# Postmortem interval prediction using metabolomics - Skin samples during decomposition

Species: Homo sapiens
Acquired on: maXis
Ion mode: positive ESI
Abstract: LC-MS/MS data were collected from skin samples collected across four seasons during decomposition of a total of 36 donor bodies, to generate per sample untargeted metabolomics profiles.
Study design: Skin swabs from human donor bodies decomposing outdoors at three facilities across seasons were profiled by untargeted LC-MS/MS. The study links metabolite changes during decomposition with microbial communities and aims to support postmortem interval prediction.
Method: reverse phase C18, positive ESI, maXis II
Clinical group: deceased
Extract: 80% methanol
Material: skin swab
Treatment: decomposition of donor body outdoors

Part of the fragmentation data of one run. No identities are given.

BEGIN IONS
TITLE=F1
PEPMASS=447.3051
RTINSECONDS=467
159.0935 7
164.0529 8
167.0665 33
177.0613 10
183.1142 8
185.1572 8
202.1262 9
207.0540 8
211.1038 10
215.1206 8
236.1423 8
243.2126 7
245.2201 8
265.2523 8
275.1919 8
277.0494 14
301.1732 10
303.2266 100
304.2394 16
305.2302 9
319.2217 11
321.2142 9
389.1661 10
403.3172 7
427.3483 12
429.3541 10
432.3375 8
445.2351 38
END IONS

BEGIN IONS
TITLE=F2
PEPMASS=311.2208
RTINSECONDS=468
95.0850 62
97.0593 36
97.0994 39
107.0858 33
111.1154 31
131.0641 34
135.1138 43
137.0918 52
141.0853 38
151.0789 40
163.1121 36
165.1333 31
169.1232 32
173.1191 34
188.0555 35
198.1481 33
253.2239 41
253.2639 38
271.2656 72
275.1973 52
277.2049 37
289.2753 55
291.1975 43
293.1675 34
293.2091 100
294.2081 55
295.2086 45
295.2296 85
END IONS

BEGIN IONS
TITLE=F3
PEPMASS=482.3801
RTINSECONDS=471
95.0698 5
95.0867 4
110.1084 4
114.0541 5
115.0564 4
119.0839 5
121.0988 5
137.0933 4
155.1052 9
168.1009 6
168.1359 100
169.1432 17
173.1162 4
177.1617 5
185.1177 7
185.1389 6
186.1472 11
202.1426 42
203.1318 4
203.1572 5
204.1512 3
229.1381 4
279.1989 4
324.2216 3
464.3779 4
465.3527 3
480.4099 6
482.3850 7
END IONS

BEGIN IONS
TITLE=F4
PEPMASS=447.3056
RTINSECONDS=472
127.0706 15
132.0948 9
139.1493 13
143.0716 8
161.0935 8
167.0608 13
178.0902 8
201.1495 7
203.0185 8
218.1083 13
220.1288 9
276.1874 8
298.2155 7
303.2277 100
304.1524 9
304.2164 24
304.2370 29
315.2249 9
317.2242 8
328.2208 8
349.2914 8
428.3707 9
429.2983 9
430.2987 10
431.3350 10
445.2271 70
445.3344 12
447.3051 36
END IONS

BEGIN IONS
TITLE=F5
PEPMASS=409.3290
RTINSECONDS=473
100.1119 37
151.0704 28
153.0842 25
163.1416 26
164.1099 27
177.0860 29
183.1257 30
184.0747 45
184.1322 27
199.1259 28
207.1348 25
213.1127 37
219.1200 29
219.1402 27
237.1698 27
263.2367 29
265.2468 30
266.1823 28
280.1919 40
293.2516 25
296.2456 29
305.2405 28
325.2379 27
364.1531 36
374.2236 26
389.3336 40
407.2210 25
407.3121 100
END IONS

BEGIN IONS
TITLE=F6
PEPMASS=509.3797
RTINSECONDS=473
83.0844 15
111.1103 12
125.0920 16
189.1068 16
194.1543 15
207.0925 13
211.1250 12
213.1458 23
227.1295 15
229.1420 22
233.2209 14
235.1300 21
249.1433 17
252.1562 13
252.2313 13
253.1431 12
264.2525 15
265.2446 16
270.1538 17
277.2192 19
295.2297 13
297.2419 20
337.2677 42
338.2786 14
506.3798 14
507.3163 12
507.3789 27
509.3760 100
END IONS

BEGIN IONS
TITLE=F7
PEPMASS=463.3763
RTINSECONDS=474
109.1012 24
137.1018 20
152.0011 22
165.0893 32
177.0660 21
177.1009 42
179.0498 20
179.0703 24
183.1864 21
200.0905 24
201.1961 36
202.1801 21
229.0938 20
236.2001 21
242.2195 22
251.2172 23
267.1558 23
303.2261 80
306.2116 23
320.2164 22
403.3578 22
427.2581 20
445.3493 21
448.3583 26
461.3333 39
461.3809 23
461.8683 21
463.3694 100
END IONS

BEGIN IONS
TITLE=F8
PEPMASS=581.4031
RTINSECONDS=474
109.0985 44
125.0991 37
169.1124 35
179.1077 26
179.1386 31
189.1043 30
225.1054 35
249.2108 32
251.1962 26
261.2068 27
265.1990 26
271.1702 32
285.3014 25
295.1962 58
295.2200 65
299.1507 52
325.2151 35
339.2845 100
561.4590 39
563.3650 40
563.3962 53
564.4325 29
578.3906 72
579.3288 32
579.3624 33
579.3859 36
579.4280 71
579.4711 33
END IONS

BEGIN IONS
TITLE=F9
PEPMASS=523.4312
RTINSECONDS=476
109.1027 40
161.1291 22
165.1337 24
173.0548 21
173.1169 30
177.1129 22
179.1351 19
189.1044 25
197.2237 22
208.1683 31
212.2103 27
213.1456 52
227.1277 21
228.2063 19
229.1384 24
259.2155 28
267.1494 19
277.2221 85
280.1982 20
283.1870 22
295.1924 24
295.2260 72
296.2291 24
337.2698 21
507.3730 24
509.3694 29
521.3362 100
521.3858 57
END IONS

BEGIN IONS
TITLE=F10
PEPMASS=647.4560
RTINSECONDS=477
117.0679 21
117.0876 52
175.1401 28
195.0944 22
207.0948 31
208.1115 21
233.1727 25
249.1303 41
277.2039 23
279.1143 34
281.1398 41
291.1898 100
293.1341 23
319.2191 26
333.2027 57
335.1861 24
335.2254 25
337.1039 21
349.2043 31
351.2146 50
365.2830 22
367.2497 33
629.4559 23
630.4538 22
644.4581 26
644.5190 23
645.4299 81
647.4512 98
END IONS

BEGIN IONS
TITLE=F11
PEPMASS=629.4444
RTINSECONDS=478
109.1010 19
145.0776 11
169.0701 13
195.1395 12
206.1628 13
247.1247 13
273.1714 16
277.2182 31
279.2282 14
285.1892 14
293.2090 25
297.2386 11
311.2180 13
317.2036 17
319.2136 49
320.2253 23
322.2109 13
333.2022 100
334.1883 31
335.1660 22
335.1945 23
337.2728 12
350.0910 13
351.2319 16
495.3490 12
610.4282 11
627.3730 30
627.4160 99
END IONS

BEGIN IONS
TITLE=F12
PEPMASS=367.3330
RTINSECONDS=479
95.0801 4
99.0857 3
105.0674 3
107.0818 6
131.0813 3
133.1009 5
139.1448 4
145.0979 5
159.1132 7
161.1314 8
173.1244 7
174.1305 3
185.1300 4
193.1317 4
199.1411 3
213.1631 4
228.1789 3
241.1851 3
247.2391 4
256.1937 3
256.2289 3
259.2333 6
261.2560 3
273.2558 4
277.2163 6
365.0461 5
365.1338 41
367.3315 100
END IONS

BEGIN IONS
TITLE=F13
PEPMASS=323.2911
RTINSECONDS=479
123.1157 15
153.1601 19
167.1090 14
168.1413 18
177.1524 7
205.1528 17
207.1045 22
221.2352 18
247.1988 9
247.2361 28
263.2442 18
276.2182 15
283.2620 13
305.1611 18
305.2646 18
307.1842 6
321.1705 20
321.3138 12
323.2870 100
END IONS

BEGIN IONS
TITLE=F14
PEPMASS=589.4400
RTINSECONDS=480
177.1229 4
275.2008 9
277.2160 12
279.2253 14
289.1685 4
291.1915 12
292.1923 4
293.2089 9
295.2210 9
297.2332 5
308.1918 4
310.2063 6
318.2164 4
319.2223 4
321.2773 5
325.2130 5
335.2187 10
497.2740 4
498.2626 4
537.2604 6
571.4355 7
572.4274 4
574.4419 4
586.4330 4
587.3251 4
587.3655 6
587.4183 14
589.4427 100
END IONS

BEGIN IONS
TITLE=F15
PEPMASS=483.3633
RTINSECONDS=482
97.0975 5
125.0942 4
168.1355 8
169.1190 4
185.1105 6
189.1050 8
201.1486 5
211.1239 4
219.2089 5
224.8223 4
227.1276 4
228.1392 4
229.0923 6
229.1414 100
230.1429 11
269.2109 4
295.2134 7
295.2574 57
296.2601 19
314.2355 4
325.2500 4
340.2438 6
465.2698 4
465.3583 28
466.3534 8
467.3336 4
467.3678 5
481.3508 6
END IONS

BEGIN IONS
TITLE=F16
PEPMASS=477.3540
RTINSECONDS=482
95.0807 5
97.0628 5
165.1310 5
166.0732 6
181.0990 6
183.1296 5
194.1065 6
195.0965 5
201.0935 5
207.0985 5
229.1956 5
277.2102 14
278.1739 9
279.2374 5
308.2502 5
319.2173 21
320.0838 7
332.2714 5
333.1674 5
349.2943 6
351.2286 6
367.2845 5
372.2543 6
377.2552 5
400.3357 6
415.3579 5
475.3432 15
477.3520 100
END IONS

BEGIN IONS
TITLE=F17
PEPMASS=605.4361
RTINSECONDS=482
137.0896 14
161.1295 17
193.1205 18
211.1319 34
212.1319 16
237.0919 28
247.1305 17
263.2355 14
277.2111 17
279.2288 23
290.2081 14
293.2006 48
293.2374 14
294.2006 20
295.2267 38
298.2373 14
306.1971 18
308.1859 22
308.2172 24
319.2122 19
328.2136 19
335.2213 16
475.2936 21
587.4572 20
603.4161 37
603.4764 27
603.5174 15
605.4319 100
END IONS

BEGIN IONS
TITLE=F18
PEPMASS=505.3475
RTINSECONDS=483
85.0980 8
135.1147 7
137.1309 6
147.1234 6
169.0877 6
181.0607 6
203.1172 8
206.1598 7
207.1085 6
211.1314 6
217.2019 8
235.0900 6
235.2593 8
244.1447 6
277.1876 7
277.2135 6
303.2360 7
309.2008 9
337.2675 6
361.1902 11
361.2704 100
362.2565 19
362.2727 22
381.2729 6
491.4511 8
503.3431 9
503.4213 8
505.3430 45
END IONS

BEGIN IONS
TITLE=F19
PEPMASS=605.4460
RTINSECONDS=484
125.0969 42
133.0958 41
183.1341 75
192.1365 40
193.1184 50
221.1153 54
237.1001 54
261.1090 54
261.2271 55
263.2423 48
275.1965 58
277.2180 51
279.2343 80
284.2241 62
295.2203 48
297.2328 96
307.1163 51
307.1844 40
308.2139 50
324.2021 52
325.2025 55
328.2171 75
351.2471 81
351.2729 40
587.4662 64
589.4780 85
603.4269 100
603.5233 51
END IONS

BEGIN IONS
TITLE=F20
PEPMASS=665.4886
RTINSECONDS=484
95.0827 22
115.0706 22
117.0854 28
157.1140 16
175.1295 27
213.1371 15
233.1688 19
251.1643 24
277.2108 17
278.2051 15
279.2330 14
283.1404 14
284.1981 15
291.1978 18
293.2102 15
294.1867 15
311.2169 25
318.2247 14
336.2896 14
337.2731 28
352.2879 18
354.3019 18
363.2383 15
384.2793 20
647.5044 19
662.4532 37
662.5535 20
663.4759 100
END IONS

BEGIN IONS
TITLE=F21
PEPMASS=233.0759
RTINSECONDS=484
134.0737 3
187.0259 7
233.0771 100
END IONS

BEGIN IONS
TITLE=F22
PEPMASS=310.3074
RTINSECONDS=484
107.0468 4
114.0860 4
123.1157 12
125.0499 4
139.1076 4
143.0991 5
149.0531 6
151.1084 6
152.1132 3
169.1003 5
198.1817 4
211.0669 4
211.1410 5
211.1664 5
223.1155 5
233.1493 6
244.1916 3
245.1817 4
254.2522 3
256.2631 3
268.2998 4
273.1751 4
275.1454 3
275.2053 3
293.2138 16
308.1946 4
308.2718 5
310.3062 100
END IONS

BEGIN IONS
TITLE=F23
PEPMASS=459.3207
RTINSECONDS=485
109.0852 6
123.1057 10
136.1149 10
159.1157 7
161.1277 7
163.1545 7
167.1062 7
175.0733 7
203.1556 6
205.1994 7
211.0882 7
224.1169 8
229.1531 10
240.1609 7
259.2101 5
263.2241 7
299.2523 8
303.1814 7
303.2102 12
303.2301 19
304.2495 5
308.2271 11
346.2257 6
440.3039 8
443.3742 6
451.4585 8
457.3461 13
459.3167 100
END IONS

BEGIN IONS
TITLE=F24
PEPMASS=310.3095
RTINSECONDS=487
97.0517 10
107.0814 15
125.0521 7
153.0874 14
155.0768 11
156.0743 12
163.1525 7
165.1194 10
170.0912 12
180.9771 9
190.1331 10
192.9911 9
193.1246 8
198.1728 12
207.1142 9
211.1768 11
223.1449 11
237.1513 9
245.2370 10
249.2234 10
286.2229 12
290.1789 10
291.1493 10
291.1986 17
293.2088 75
294.1859 8
294.2096 9
310.3064 100
END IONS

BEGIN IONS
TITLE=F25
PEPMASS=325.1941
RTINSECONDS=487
93.1170 3
135.0941 4
142.1192 10
168.1364 9
181.0978 8
191.1820 14
198.1781 10
208.0977 14
210.1997 8
226.1514 10
249.2150 6
265.1720 12
265.2278 9
267.2242 8
272.1563 7
275.2823 10
281.1845 5
307.1924 11
308.2870 2
309.1823 10
323.2509 8
323.3340 14
325.1904 100
END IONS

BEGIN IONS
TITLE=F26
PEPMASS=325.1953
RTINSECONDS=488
111.1160 15
113.0476 15
151.1001 20
154.8344 9
209.1437 22
213.0479 10
219.1779 12
263.1865 11
265.1895 15
267.2716 16
284.2775 16
296.2407 15
307.1852 16
307.2606 11
325.1985 100
END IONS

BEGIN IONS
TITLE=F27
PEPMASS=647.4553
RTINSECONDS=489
207.1077 29
208.0888 21
221.1125 26
249.1434 55
291.1512 41
291.1870 100
292.1947 45
293.1940 23
319.2141 20
333.1940 29
335.1951 28
339.2854 20
347.1653 22
350.2127 28
351.2196 55
351.2530 23
353.2473 24
369.2676 26
382.2015 18
435.3698 18
629.4582 18
631.4776 20
633.4689 26
644.3679 18
644.4095 19
644.5007 22
645.4434 83
647.4570 90
END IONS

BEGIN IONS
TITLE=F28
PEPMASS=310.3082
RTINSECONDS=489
91.0543 72
125.0927 45
151.1101 75
161.0960 59
170.1530 62
180.1443 55
193.1574 76
209.1179 97
229.1485 65
229.1812 55
233.1729 54
273.1686 54
275.1989 62
276.1561 72
276.1971 77
279.2385 62
291.1928 100
293.2137 94
294.2285 82
308.2882 70
END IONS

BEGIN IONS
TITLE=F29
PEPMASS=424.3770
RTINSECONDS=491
135.0824 8
139.1127 13
146.0823 6
147.0992 7
161.1298 6
168.1270 8
169.0907 7
170.1078 6
171.1095 6
180.9853 13
191.1750 10
201.1642 6
203.1782 8
204.1868 9
205.1951 10
208.1946 6
215.1798 13
229.1915 9
245.2260 14
251.2337 6
259.2396 6
277.2038 16
282.2416 6
324.2616 6
367.1707 6
407.3336 8
407.3638 12
424.3827 100
END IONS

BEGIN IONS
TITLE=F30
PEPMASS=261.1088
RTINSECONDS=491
106.0973 2
147.1123 5
161.1052 10
189.1121 6
243.1972 5
245.1446 3
261.1086 100
END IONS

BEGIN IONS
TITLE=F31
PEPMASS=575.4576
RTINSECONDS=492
135.1197 16
161.1222 11
169.1124 14
173.1225 11
177.1667 11
183.1062 11
183.1400 15
221.1111 10
235.1895 13
243.1939 10
261.2212 31
263.2400 12
275.1956 20
277.2164 27
278.2137 14
279.2281 100
280.1828 11
280.2325 27
281.2292 12
293.2059 12
295.2316 11
296.2555 23
297.1854 14
297.2362 67
298.2426 37
557.4645 10
559.4481 11
575.4607 39
END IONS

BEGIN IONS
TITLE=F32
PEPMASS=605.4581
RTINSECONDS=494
109.1004 32
139.1256 29
151.1115 35
221.1115 34
229.1499 27
249.0748 35
264.2444 28
275.1970 29
277.2174 77
279.2350 30
291.1892 37
293.2008 55
295.2238 62
309.2023 32
309.2376 40
311.2550 43
322.1992 29
325.2205 28
335.2235 34
353.2538 44
569.3809 34
587.4438 100
587.5149 30
588.4158 47
588.4619 55
589.4789 35
602.4702 54
603.4509 86
END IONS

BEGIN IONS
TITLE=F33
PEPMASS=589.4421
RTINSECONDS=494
95.0844 11
179.1453 9
191.1430 12
195.0938 9
197.1178 11
204.1391 12
207.1348 19
227.1666 14
277.2113 91
278.2084 31
279.2262 15
288.1927 17
289.1794 17
290.1852 12
291.1946 15
293.1996 10
295.2229 67
296.2332 10
306.2000 82
307.2072 31
308.1818 31
309.2022 13
319.1911 10
319.2242 19
586.4368 14
587.2961 11
587.4238 81
589.4455 100
END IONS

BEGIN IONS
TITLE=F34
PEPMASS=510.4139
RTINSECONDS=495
97.0543 9
125.0952 23
169.1148 10
170.1170 100
172.1249 10
196.1732 15
210.1832 10
211.1262 9
213.1414 12
227.1147 9
228.1571 58
229.1342 22
229.8112 10
246.1677 17
276.2212 12
293.2161 12
295.2421 15
311.2416 9
323.2890 51
339.2772 12
410.3318 12
491.3199 8
492.3732 10
493.3875 13
507.2610 8
507.3650 47
508.3707 44
510.4117 57
END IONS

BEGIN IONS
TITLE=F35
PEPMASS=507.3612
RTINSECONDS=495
95.0823 8
111.0836 6
124.0951 7
139.0659 8
155.0757 7
167.0749 11
170.1136 29
177.1951 6
210.1150 9
210.1875 6
228.1566 18
234.2200 6
250.1723 8
251.1586 8
295.2669 6
296.2631 9
314.2161 7
323.2896 17
400.2932 6
473.2217 6
486.3419 7
487.2781 8
491.3563 8
492.3416 8
493.3886 15
505.2998 12
505.3868 15
507.3608 100
END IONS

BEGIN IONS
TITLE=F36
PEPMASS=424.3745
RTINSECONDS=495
95.0841 39
109.0999 38
121.1010 42
133.0906 45
135.1130 27
137.1329 34
161.1289 30
168.1382 37
180.9881 31
187.1328 37
189.1620 92
203.1701 63
205.1898 100
207.1644 62
215.1776 35
219.2151 38
221.1853 34
245.2322 35
254.2037 27
256.2315 31
261.2026 27
269.2330 29
271.2372 41
279.2264 34
329.2822 30
407.3862 39
422.3535 39
424.3697 79
END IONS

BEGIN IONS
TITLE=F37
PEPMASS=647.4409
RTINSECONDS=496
153.1275 20
155.1052 25
163.1188 28
176.1102 20
194.1109 20
207.0972 70
275.1943 24
277.1753 46
277.2126 22
279.2423 22
289.1612 25
291.1404 23
291.1884 100
303.2316 29
333.2049 36
335.2271 28
336.1768 33
337.2396 45
349.2155 24
369.2891 20
377.2533 25
382.1871 40
629.4462 26
631.4348 22
644.4779 34
645.3791 33
645.4345 73
645.4677 68
END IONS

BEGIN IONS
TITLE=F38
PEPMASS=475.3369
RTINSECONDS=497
124.0784 20
142.0955 17
175.0790 23
194.1017 14
195.0967 23
206.1946 15
212.1193 14
213.0684 19
233.1918 14
236.1758 12
264.2421 16
265.1527 14
279.2333 27
286.1873 19
299.1651 16
303.1586 16
303.2260 100
304.2037 34
304.2283 59
308.2249 12
317.2836 29
331.2544 36
361.2618 18
365.3096 14
459.3734 14
473.3167 12
473.3641 16
473.4570 17
END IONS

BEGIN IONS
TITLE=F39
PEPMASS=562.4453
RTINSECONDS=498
96.0896 37
143.0770 29
152.0688 34
175.1098 52
181.1245 48
220.1729 38
225.1421 36
251.1231 45
279.1537 32
279.1967 47
288.1992 38
289.1562 33
292.1887 34
297.2082 30
306.1483 36
306.2090 100
307.2044 40
307.2508 31
309.2256 29
318.3138 31
322.3018 34
325.2009 33
339.2840 38
462.3663 31
463.3718 32
559.3479 32
559.4651 35
560.3822 39
END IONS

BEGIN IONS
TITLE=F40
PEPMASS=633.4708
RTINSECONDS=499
221.1075 10
237.1127 11
263.2308 11
275.2005 10
277.1492 10
277.2136 11
279.2301 12
297.2497 12
307.1905 11
319.2221 28
322.2766 10
334.2351 12
335.2276 21
336.2301 10
337.2230 11
337.2617 13
337.2849 12
339.2775 12
351.2559 13
503.3270 18
613.4124 13
613.4865 17
615.4875 28
616.5078 13
617.4411 15
630.4353 14
631.4471 100
631.5013 25
END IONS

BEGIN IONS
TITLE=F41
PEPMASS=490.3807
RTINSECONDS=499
91.0374 6
99.0754 4
109.0654 5
121.0696 4
155.1058 5
166.0928 6
192.1385 5
197.1047 4
200.1199 3
208.1215 6
209.1528 6
235.1333 7
246.2181 5
277.2683 5
301.0984 4
303.2259 5
319.2198 6
331.1710 4
337.2289 4
378.3270 5
394.2857 5
437.3156 4
459.3156 6
470.4876 5
473.3425 4
475.3673 5
488.3890 6
490.3771 100
END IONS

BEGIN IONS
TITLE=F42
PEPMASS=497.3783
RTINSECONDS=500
111.1148 12
184.1224 80
189.0862 15
199.1322 17
209.1073 15
213.1442 14
215.0915 15
224.1877 15
224.2001 15
225.1766 14
230.1958 14
233.2054 16
242.1717 100
242.2084 31
258.2053 13
260.2239 35
279.2310 16
294.2297 16
297.2740 63
298.2795 13
307.2766 15
323.2820 16
348.2320 14
447.3836 13
477.2727 18
477.3404 20
478.4110 15
494.3223 13
END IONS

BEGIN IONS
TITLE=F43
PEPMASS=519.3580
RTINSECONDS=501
143.0918 14
149.1309 19
157.1042 13
220.1319 19
221.2249 17
227.1153 16
235.2129 16
240.1739 14
240.1962 14
242.1677 14
253.1679 17
260.1855 12
264.2231 17
265.2050 12
267.1612 13
284.2699 13
291.1836 21
294.2277 14
295.1414 12
336.2485 12
369.1335 13
374.2037 14
500.3032 13
516.4281 16
517.2713 25
517.3060 17
517.3557 63
517.3896 100
END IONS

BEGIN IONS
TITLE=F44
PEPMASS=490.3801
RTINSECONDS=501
183.1221 20
209.1120 24
209.1308 27
212.2045 25
233.1028 63
234.1132 16
235.1280 17
235.2156 15
237.1945 19
247.2421 21
273.2553 17
275.2040 17
279.2281 20
296.2007 17
299.2856 20
301.2171 20
303.2025 17
304.2259 24
307.1147 24
316.1733 23
319.1729 22
350.3461 18
352.2492 17
473.3596 15
474.4105 23
487.3575 23
488.3684 19
490.3741 100
END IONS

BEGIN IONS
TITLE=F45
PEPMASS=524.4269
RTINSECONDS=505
97.0908 6
119.0678 5
154.1260 6
155.1011 5
163.1331 5
184.1291 100
185.1283 7
186.1555 5
230.2032 5
242.1740 43
245.1383 5
245.1839 6
253.1708 5
260.1823 14
277.2055 6
297.2691 5
323.2804 22
323.2999 21
324.2609 9
324.2995 14
335.2454 6
401.4402 5
505.3392 7
506.3901 6
521.3467 5
522.4330 7
522.5912 6
524.4282 23
END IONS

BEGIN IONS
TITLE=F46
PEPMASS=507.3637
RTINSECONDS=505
95.0434 3
95.0809 9
121.0997 4
132.0852 4
161.1404 4
173.1354 3
185.1507 4
186.1246 3
213.1401 5
222.1465 4
223.1819 7
227.1030 8
227.1220 7
229.1318 5
245.2228 7
250.1410 3
264.2000 3
277.2119 4
321.2082 5
321.2779 3
323.2902 3
324.2841 3
413.3346 4
468.3152 3
491.3079 3
491.3641 8
505.3920 15
507.3663 100
END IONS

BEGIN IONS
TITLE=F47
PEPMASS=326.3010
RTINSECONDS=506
83.0767 12
111.0753 7
111.1063 7
149.1017 12
173.1185 5
185.1549 8
200.0324 6
203.1125 6
251.1896 10
264.2587 5
310.2386 4
324.1959 8
324.2650 15
324.3038 9
324.3369 39
326.2993 100
END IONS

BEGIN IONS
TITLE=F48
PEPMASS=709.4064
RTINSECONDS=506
117.0923 6
177.1143 4
231.1608 4
297.0230 4
334.2454 6
365.1374 11
365.2997 9
366.2411 5
396.3509 5
412.2726 5
412.3045 8
418.2663 4
428.3435 5
524.1392 4
579.2755 5
607.3406 5
651.3303 6
652.3544 5
653.3433 4
688.4719 5
706.4425 5
706.5078 13
706.5588 5
707.2432 4
707.2985 8
707.3948 77
707.4949 6
709.4146 100
END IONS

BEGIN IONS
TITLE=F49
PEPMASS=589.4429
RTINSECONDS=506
95.0914 8
133.1009 11
137.1245 8
171.0930 8
179.1430 19
183.1340 18
189.1067 11
209.1577 12
225.1507 9
259.2004 8
263.2507 9
277.2129 56
279.2253 41
288.1939 20
291.1665 10
291.1952 13
293.2008 18
295.2212 32
297.2371 25
299.2522 9
306.2080 32
317.2078 9
319.2088 12
491.3686 10
587.2935 10
587.3885 42
587.4274 26
589.4437 100
END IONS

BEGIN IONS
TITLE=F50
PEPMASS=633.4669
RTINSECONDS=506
151.1156 19
197.1205 16
223.0932 24
229.1345 18
235.1235 23
237.1088 67
263.2304 31
277.1406 48
293.2144 25
319.2248 19
321.2798 21
333.1916 17
335.2039 18
337.2316 22
337.2665 21
339.2760 17
349.3190 15
351.2560 70
352.2483 17
613.4611 18
614.4742 22
615.4488 16
615.4862 34
615.5150 20
616.4827 17
630.4365 23
631.4563 69
633.4750 100
END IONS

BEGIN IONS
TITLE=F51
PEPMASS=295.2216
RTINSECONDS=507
99.0779 19
100.0908 12
109.0961 16
119.0785 12
121.0992 23
137.0885 16
151.1328 10
153.0711 11
159.1113 13
161.1283 20
165.1271 29
167.0932 22
179.1396 11
183.1396 40
189.1082 27
190.1150 11
200.1015 13
224.1213 12
231.1909 11
251.2150 23
277.1364 13
277.1685 24
277.2157 100
278.2116 14
279.2120 25
279.2263 30
293.2058 24
295.2249 78
END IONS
